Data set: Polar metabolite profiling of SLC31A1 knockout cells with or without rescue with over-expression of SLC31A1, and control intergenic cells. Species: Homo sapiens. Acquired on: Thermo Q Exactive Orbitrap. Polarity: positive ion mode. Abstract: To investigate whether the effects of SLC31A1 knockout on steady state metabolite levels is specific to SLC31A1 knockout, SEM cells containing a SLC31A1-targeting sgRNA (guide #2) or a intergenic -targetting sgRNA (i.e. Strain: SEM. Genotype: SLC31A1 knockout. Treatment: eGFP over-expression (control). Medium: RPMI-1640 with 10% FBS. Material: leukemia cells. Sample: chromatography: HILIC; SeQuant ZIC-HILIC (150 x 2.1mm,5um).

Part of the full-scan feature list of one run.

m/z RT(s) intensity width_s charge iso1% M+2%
205.093 161 2.6e5 13 - - -
167.118 161 2.4e5 11 - - -
198.112 161 2.1e5 48 - - -
397.156 162 1.6e6 27 1 11 -
173.078 162 1.5e6 19 - - -
95.060 162 1.2e6 18 - - -
157.170 162 6.0e5 47 - - -
210.013 162 4.4e5 27 - - -
213.123 162 3.9e5 56 - - -
257.064 162 3.3e5 19 - - -
112.112 162 3.1e5 59 - - -
162.066 162 3.0e5 30 - - -
630.618 162 2.2e5 29 - - -
345.163 164 1.4e6 58 1 16 -
523.210 164 5.0e5 50 - - -
325.123 164 4.3e5 24 - - -
200.078 164 4.1e5 38 - - -
165.048 164 3.6e5 14 - - -
159.082 164 3.2e5 16 - - -
263.114 164 3.2e5 26 - - -
188.128 164 2.9e5 86 - - -
472.207 164 2.1e5 30 - - -
449.222 164 1.9e5 11 - - -
208.016 165 1.3e6 22 - - -
115.032 165 6.7e5 11 - - -
199.108 165 6.1e5 27 - - -
227.103 165 5.0e5 58 - - -
366.076 165 3.2e5 40 - - -
124.063 165 2.4e5 21 - - -
212.165 165 2.0e5 13 - - -
115.050 167 1.6e6 24 - - -
154.097 167 1.6e6 13 - - -
149.082 167 1.3e6 11 - - -
179.093 167 1.2e6 11 - - -
169.097 167 1.1e6 45 - - -
155.093 167 1.1e6 10 - - -
139.098 167 1.0e6 10 - - -
193.108 167 1.0e6 11 - - -
175.098 167 9.6e5 13 - - -
185.128 167 9.3e5 21 - - -
158.056 167 9.1e5 19 - - -
207.124 167 9.1e5 61 - - -
220.119 167 8.8e5 10 - - -
202.109 167 8.3e5 13 - - -
194.104 167 7.8e5 10 - - -
177.113 167 7.8e5 11 - - -
205.108 167 7.7e5 11 - - -
164.093 167 7.7e5 11 - - -
156.076 167 7.6e5 8 - - -
167.093 167 7.4e5 11 - - -
181.108 167 7.3e5 13 - - -
169.108 167 7.2e5 11 - - -
115.087 167 6.7e5 10 - - -
176.093 167 6.6e5 11 - - -
206.104 167 6.4e5 11 - - -
178.109 167 6.4e5 11 - - -
168.113 167 6.3e5 18 - - -
232.119 167 6.2e5 11 - - -
141.077 167 6.1e5 11 - - -
208.119 167 5.7e5 10 - - -
253.191 167 5.7e5 21 - - -
145.097 167 5.7e5 10 - - -
165.077 167 5.6e5 10 - - -
109.076 167 5.5e5 43 - - -
217.119 167 5.4e5 10 - - -
184.108 167 5.3e5 13 - - -
188.093 167 5.1e5 10 - - -
189.113 167 5.0e5 14 - - -
197.103 167 5.0e5 10 - - -
116.082 167 4.8e5 14 - - -
99.092 167 4.4e5 40 - - -
216.124 167 4.4e5 16 - - -
244.119 167 4.3e5 13 - - -
234.135 167 4.2e5 8 - - -
218.104 167 4.2e5 10 - - -
229.119 167 3.8e5 13 - - -
243.134 167 3.7e5 58 - - -
192.124 167 3.6e5 24 - - -
245.114 167 3.5e5 13 - - -
214.108 167 3.5e5 27 - - -
89.071 167 3.4e5 27 - - -
208.108 167 3.4e5 59 - - -
187.098 167 3.4e5 11 - - -
142.097 167 3.4e5 8 - - -
129.102 167 3.3e5 19 - - -
241.119 167 3.3e5 14 - - -
171.088 167 3.3e5 26 - - -
162.102 167 3.2e5 24 - - -
173.082 167 3.2e5 32 - - -
180.113 167 3.1e5 10 - - -
195.088 167 3.1e5 10 - - -
205.097 167 3.0e5 14 - - -
228.124 167 3.0e5 10 - - -
108.056 167 2.9e5 42 - - -
230.139 167 2.8e5 99 - - -
159.113 167 2.7e5 19 - - -
147.113 167 2.2e5 11 - - -
336.326 167 2.1e5 64 - - -
131.081 169 1.2e6 18 - - -
342.021 169 6.6e5 32 - - -
186.099 169 5.9e5 53 - - -
192.077 169 4.6e5 58 - - -
356.037 169 4.1e5 27 - - -
140.034 169 3.8e5 21 - - -
568.993 169 3.5e5 27 - - -
437.047 169 2.9e5 29 - - -
345.150 169 2.4e5 21 - - -
363.076 169 2.3e5 30 - - -
123.092 169 2.2e5 16 - - -
181.097 169 2.0e5 18 - - -
268.960 170 1.5e6 50 - - -
293.157 170 1.1e6 34 - - -
182.092 170 9.7e5 100 - - -
161.082 170 8.6e5 19 - - -
87.055 170 5.5e5 24 - - -
223.119 170 3.5e5 48 - - -
130.061 170 3.3e5 29 - - -
120.056 170 2.9e5 14 - - -
514.932 170 2.0e5 22 - - -
114.055 170 2.0e5 11 - - -
291.141 172 8.6e5 34 - - -
159.088 172 7.9e5 21 - - -
316.143 172 2.8e5 34 - - -
96.044 173 2.4e6 11 - - -
172.060 173 4.9e5 13 - - -
222.087 173 3.3e5 35 - - -
142.086 173 2.0e5 16 - - -
296.050 173 1.8e5 13 - - -
208.154 173 1.7e5 8 - - -
103.087 175 1.2e6 18 - - -
125.034 175 4.0e5 19 - - -
143.045 175 3.9e5 13 - - -
136.100 175 2.7e5 10 - - -
422.247 175 2.5e5 30 - - -
195.076 175 2.3e5 84 - - -
165.066 175 2.1e5 53 - - -
167.101 177 2.2e6 34 - - -
431.037 177 2.1e6 24 1 22 9
313.137 177 2.1e6 38 1 9 -
218.175 177 2.0e6 24 1 12 -
297.995 177 6.1e5 21 - - -
284.110 177 3.9e5 51 - - -
395.140 177 3.6e5 24 - - -
212.164 177 2.4e5 64 - - -
400.244 177 2.3e5 76 - - -
166.061 177 2.2e5 13 - - -
155.076 177 2.2e5 10 - - -
140.107 177 2.1e5 30 - - -
448.993 177 2.0e5 13 - - -
239.075 177 2.0e5 14 - - -
311.269 177 2.0e5 22 - - -
142.050 177 1.9e5 10 - - -
175.054 177 1.8e5 18 - - -
817.651 177 1.7e5 18 - - -
166.105 177 1.7e5 11 - - -
719.578 177 1.7e5 10 - - -
313.123 178 2.1e6 27 1 12 -
190.097 178 1.4e6 32 - - -
102.055 178 8.2e5 13 - - -
186.149 178 7.0e5 26 - - -
217.093 178 4.9e5 21 - - -
176.082 178 4.6e5 29 - - -
146.118 178 3.0e5 27 - - -
147.066 178 2.5e5 13 - - -
204.159 180 8.7e5 21 - - -
108.068 180 4.3e5 19 - - -
156.078 180 2.6e5 6 - - -
155.087 180 2.2e5 10 - - -
138.055 180 2.2e5 46 - - -
115.095 180 2.1e5 16 - - -
117.102 180 1.8e5 62 - - -
145.043 181 1.4e6 14 - - -
259.115 181 1.0e6 38 - - -
127.032 181 8.3e5 13 - - -
217.108 181 4.0e5 45 - - -
83.063 181 3.0e5 6 - - -
131.118 181 2.2e5 38 - - -
304.212 181 1.9e5 30 - - -
310.049 183 1.5e6 24 1 17 -
307.038 183 1.1e6 19 - - -
387.171 183 8.5e5 35 - - -
180.077 183 8.3e5 18 - - -
227.066 183 7.4e5 18 - - -
135.055 183 3.7e5 26 - - -
469.188 183 3.2e5 43 - - -
352.060 183 3.1e5 34 - - -
243.983 183 2.9e5 16 - - -
543.237 183 2.8e5 50 - - -
212.055 183 2.6e5 22 - - -
84.044 183 2.5e5 13 - - -
459.204 183 2.4e5 27 - - -
336.199 183 2.4e5 18 - - -
623.249 183 2.2e5 26 - - -
601.267 183 2.1e5 43 - - -
293.125 183 2.1e5 24 - - -
140.071 183 2.0e5 21 - - -
535.210 183 2.0e5 14 - - -
179.081 183 2.0e5 19 - - -
307.100 183 1.7e5 19 - - -
146.165 185 8.2e5 69 - - -
125.017 185 7.7e5 14 - - -
139.050 185 7.4e5 16 - - -
229.155 185 6.0e5 88 - - -
101.017 185 5.0e5 8 - - -
248.078 185 4.9e5 16 - - -
142.043 185 4.3e5 16 - - -
72.081 185 3.5e5 90 - - -
224.103 185 3.4e5 65 - - -
314.181 185 3.0e5 18 - - -
244.992 185 2.7e5 11 - - -
396.086 185 2.2e5 19 - - -
204.087 185 2.1e5 19 - - -
134.081 185 2.0e5 14 - - -
513.229 185 1.9e5 26 - - -
254.114 185 1.8e5 38 - - -
128.953 185 1.8e5 16 - - -
242.223 186 4.9e5 58 - - -
235.119 186 4.7e5 35 - - -
385.156 186 4.5e5 24 - - -
263.096 186 3.4e5 18 - - -
761.994 186 3.4e5 21 - - -
343.134 186 2.2e5 14 - - -
365.189 186 2.2e5 34 - - -
193.134 186 2.2e5 126 - - -
211.071 186 2.2e5 30 - - -
155.118 186 1.9e5 22 - - -
110.060 186 1.8e5 27 - - -
324.065 188 2.0e6 22 1 16 -
167.093 188 1.4e6 16 - - -
213.087 188 1.0e6 38 - - -
349.111 188 7.7e5 22 - - -
385.169 188 7.7e5 67 - - -
417.195 188 5.9e5 67 - - -
119.060 188 5.3e5 27 - - -
238.107 188 5.2e5 37 - - -
284.197 188 4.7e5 54 - - -
431.385 188 3.5e5 70 - - -
311.107 188 2.7e5 21 - - -
551.217 188 2.5e5 21 - - -
215.066 188 2.5e5 21 - - -
541.235 188 2.5e5 24 - - -
132.066 188 1.8e5 16 - - -
192.069 188 1.7e5 11 - - -
124.112 188 1.7e5 21 - - -
399.065 188 1.7e5 13 - - -
170.092 189 1.6e6 21 - - -
191.093 189 1.3e6 21 - - -
164.082 189 1.1e6 38 - - -
355.064 189 9.5e5 14 1 25 -
145.097 189 6.8e5 16 - - -
154.043 189 6.1e5 18 - - -
194.092 189 5.8e5 58 - - -
177.077 189 5.7e5 29 - - -
168.077 189 5.5e5 96 - - -
90.055 189 4.3e5 19 - - -
141.077 189 4.2e5 5 - - -
248.135 189 4.1e5 32 - - -
261.121 189 3.2e5 50 - - -
186.160 189 2.6e5 51 - - -
96.056 189 2.5e5 8 - - -
162.066 189 2.4e5 21 - - -
218.081 189 2.3e5 19 - - -
153.102 189 2.2e5 13 - - -
231.119 189 2.1e5 18 - - -
595.243 189 2.0e5 21 - - -
268.093 189 1.9e5 11 - - -
436.062 189 1.8e5 32 - - -
242.175 189 1.7e5 13 - - -
120.065 191 1.1e6 18 - - -
160.087 191 6.3e5 21 - - -
250.093 191 5.5e5 18 - - -
529.234 191 5.5e5 27 - - -
372.032 191 4.0e5 32 - - -
354.337 191 3.9e5 102 - - -
192.087 191 3.8e5 19 - - -
247.094 193 6.2e5 22 - - -
171.149 193 4.4e5 33 - - -
189.033 193 2.7e5 11 - - -
179.104 194 5.4e5 18 - - -
98.079 194 2.8e5 18 - - -
166.086 194 2.3e5 27 - - -
479.184 194 2.3e5 19 - - -
146.081 194 2.2e5 14 - - -
200.055 194 1.9e5 16 - - -
113.066 196 2.9e5 6 - - -
504.888 196 2.4e5 22 - - -
216.196 196 1.7e5 19 - - -
196.108 197 7.2e5 57 - - -
439.178 197 6.7e5 27 - - -
137.090 197 6.3e5 24 - - -
164.067 197 5.1e5 30 - - -
333.163 197 4.5e5 56 - - -
113.075 197 4.0e5 10 - - -
511.210 197 3.4e5 30 - - -
367.145 197 3.3e5 27 - - -
113.074 197 3.0e5 14 - - -
142.620 197 2.9e5 32 - - -
172.060 197 2.8e5 13 - - -
356.149 197 2.3e5 19 - - -
266.113 197 1.9e5 21 - - -
262.201 197 1.9e5 35 - - -
140.082 199 2.2e6 32 - - -
215.139 199 3.7e5 41 - - -
114.068 199 3.2e5 11 - - -
113.067 199 3.1e5 25 - - -
243.098 199 3.1e5 65 - - -
155.045 199 2.5e5 27 - - -
246.135 199 2.4e5 34 - - -
182.077 201 2.1e5 10 - - -
151.073 201 2.0e5 10 - - -
174.149 201 2.0e5 40 - - -
204.113 202 2.5e5 21 - - -
149.071 205 2.5e6 46 - - -
355.145 205 2.2e6 22 - - -
103.087 205 1.5e6 6 - - -
163.098 205 1.3e6 24 - - -
126.103 205 1.1e6 14 - - -
142.050 205 1.0e6 17 - - -
301.137 205 1.0e6 84 - - -
87.092 205 7.5e5 8 - - -
253.128 205 3.6e5 38 - - -
226.119 205 3.3e5 75 - - -
143.154 205 2.8e5 99 - - -
127.034 205 2.6e5 16 - - -
594.042 205 2.4e5 11 - - -
270.155 205 2.4e5 30 - - -
108.044 205 2.3e5 10 - - -
128.071 205 2.0e5 33 - - -
204.123 207 2.3e6 54 - - -
327.048 207 1.8e6 19 1 17 -
104.107 207 1.5e6 91 - - -
283.112 207 1.4e6 22 - - -
221.103 207 1.3e6 25 1 14 -
138.066 207 6.4e5 51 - - -
374.110 207 6.4e5 10 - - -
639.025 207 6.2e5 13 - - -
334.150 207 5.9e5 22 - - -
155.093 207 5.6e5 6 - - -
261.130 207 5.6e5 24 - - -
212.102 207 4.6e5 59 - - -
210.087 207 4.5e5 118 - - -
187.108 207 3.8e5 27 - - -
115.123 207 3.6e5 139 - - -
197.103 207 3.6e5 8 - - -
345.083 207 3.3e5 10 - - -
117.066 207 3.2e5 8 - - -
142.097 207 3.0e5 14 - - -
116.082 207 2.9e5 13 - - -
174.098 207 2.9e5 19 - - -
272.110 207 2.8e5 32 - - -
242.113 207 2.8e5 64 - - -
427.178 207 2.5e5 32 - - -
602.043 207 2.4e5 11 - - -
187.098 207 2.4e5 21 - - -
129.102 207 2.3e5 16 - - -
274.140 207 2.3e5 27 - - -
328.006 207 2.3e5 18 - - -
466.088 207 2.1e5 10 - - -
244.119 207 2.0e5 8 - - -
85.028 207 2.0e5 17 - - -
113.017 207 1.9e5 6 - - -
373.114 207 1.9e5 8 - - -
488.890 207 1.9e5 16 3 122 -
214.109 207 1.9e5 10 - - -
190.061 207 1.7e5 11 - - -
154.086 207 1.7e5 22 - - -
203.093 207 1.7e5 10 - - -
346.079 209 1.4e6 11 1 17 -
467.085 209 8.3e5 13 - - -
211.080 209 7.3e5 16 - - -
199.071 209 7.3e5 40 - - -
530.011 209 2.7e5 11 - - -
272.060 209 2.6e5 11 - - -
541.234 209 1.9e5 41 - - -
662.021 209 1.9e5 13 - - -
532.015 209 1.9e5 19 - - -
265.129 209 1.7e5 27 - - -
780.553 209 1.7e5 22 - - -
473.919 209 1.7e5 16 - - -
393.065 210 7.3e5 16 - - -
217.104 210 5.5e5 22 - - -
311.043 210 4.6e5 11 - - -
139.073 210 2.9e5 16 - - -
185.056 210 2.2e5 35 - - -
447.131 210 2.1e5 8 - - -
817.652 210 1.7e5 13 - - -
104.071 212 2.4e6 150 - - -
175.054 212 1.5e6 14 - - -
113.107 212 1.3e6 24 - - -
315.088 212 5.9e5 19 - - -
231.098 212 5.9e5 27 - - -
157.043 212 5.8e5 16 - - -
513.021 212 5.6e5 14 - - -
340.060 212 5.3e5 35 - - -
585.017 212 4.5e5 30 - - -
205.126 212 2.8e5 51 - - -
121.076 212 2.8e5 70 - - -
312.176 212 2.2e5 14 - - -
112.039 212 1.9e5 10 - - -
268.118 212 1.8e5 29 - - -
